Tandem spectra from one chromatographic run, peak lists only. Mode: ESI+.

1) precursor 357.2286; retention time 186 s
  89.0575 (100)
  132.0980 (47)
  133.0832 (35)
  133.0961 (42)
  166.0901 (59)
  177.1090 (41)
  203.1244 (36)
  221.1404 (47)
  340.2015 (92)
  340.7087 (48)

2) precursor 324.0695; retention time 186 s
  133.0824 (7)
  188.1255 (100)
  209.0174 (8)
  210.0095 (7)
  233.1201 (9)
  241.1524 (7)
  266.0589 (14)
  303.2858 (7)
  306.2425 (8)
  307.1696 (7)

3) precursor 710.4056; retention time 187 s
  103.0337 (9)
  133.0828 (14)
  136.0765 (12)
  221.1344 (8)
  521.7350 (8)
  655.3867 (8)
  663.1373 (8)
  675.3491 (7)
  693.3849 (13)
  710.4142 (100)

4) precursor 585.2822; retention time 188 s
  155.0819 (55)
  211.1403 (65)
  245.0705 (87)
  377.1744 (87)
  395.6985 (55)
  399.1704 (54)
  503.9219 (80)
  552.2119 (83)
  580.6754 (53)
  583.3416 (100)

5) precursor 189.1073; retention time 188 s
  97.0989 (21)
  111.0815 (9)
  125.0941 (55)
  125.1164 (13)
  135.0784 (16)
  136.0817 (8)
  144.0416 (8)
  144.0971 (9)
  171.0965 (48)
  189.1094 (100)

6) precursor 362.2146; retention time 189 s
  89.0575 (61)
  102.0671 (16)
  131.0693 (11)
  133.0835 (100)
  177.1115 (37)
  193.0486 (37)
  199.1196 (17)
  221.1338 (24)
  237.0684 (12)
  283.1728 (16)

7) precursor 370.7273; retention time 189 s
  89.0581 (66)
  133.0830 (100)
  166.0982 (17)
  177.1089 (74)
  188.1268 (33)
  199.1224 (21)
  221.1360 (45)
  326.1628 (27)
  362.2187 (44)
  362.7231 (34)

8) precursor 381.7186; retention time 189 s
  89.0571 (98)
  133.0847 (100)
  177.1119 (42)
  210.1122 (44)
  232.1291 (52)
  288.1049 (19)
  362.2261 (50)
  362.7177 (45)
  373.2121 (97)
  373.7148 (64)

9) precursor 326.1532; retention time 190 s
  121.0264 (3)
  170.1157 (5)
  188.1272 (100)
  189.1304 (9)
  196.0931 (4)
  206.1372 (10)
  251.0896 (3)

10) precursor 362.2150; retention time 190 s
  89.0572 (87)
  133.0835 (100)
  155.0932 (31)
  177.1108 (88)
  185.0809 (35)
  193.0560 (58)
  217.1065 (34)
  309.1899 (34)
  324.2220 (50)
  326.2303 (36)

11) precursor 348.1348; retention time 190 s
  132.0992 (100)
  152.0519 (40)
  177.1067 (38)
  202.1503 (40)
  225.1608 (42)
  233.0886 (39)
  286.1157 (60)
  304.2520 (40)
  311.1935 (45)
  329.2114 (36)

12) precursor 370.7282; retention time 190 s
  87.0435 (34)
  111.0765 (37)
  117.0519 (28)
  121.0246 (31)
  133.0855 (100)
  188.1244 (81)
  199.1231 (88)
  326.1664 (31)
  329.1285 (29)
  354.2605 (32)

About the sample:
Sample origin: Homo sapiens
Mass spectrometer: maXis
Preparation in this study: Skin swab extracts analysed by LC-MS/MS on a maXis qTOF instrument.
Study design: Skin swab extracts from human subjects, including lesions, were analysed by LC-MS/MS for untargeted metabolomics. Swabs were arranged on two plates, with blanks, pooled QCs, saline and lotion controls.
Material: skin swab extract
Project: skin swabs
Accession: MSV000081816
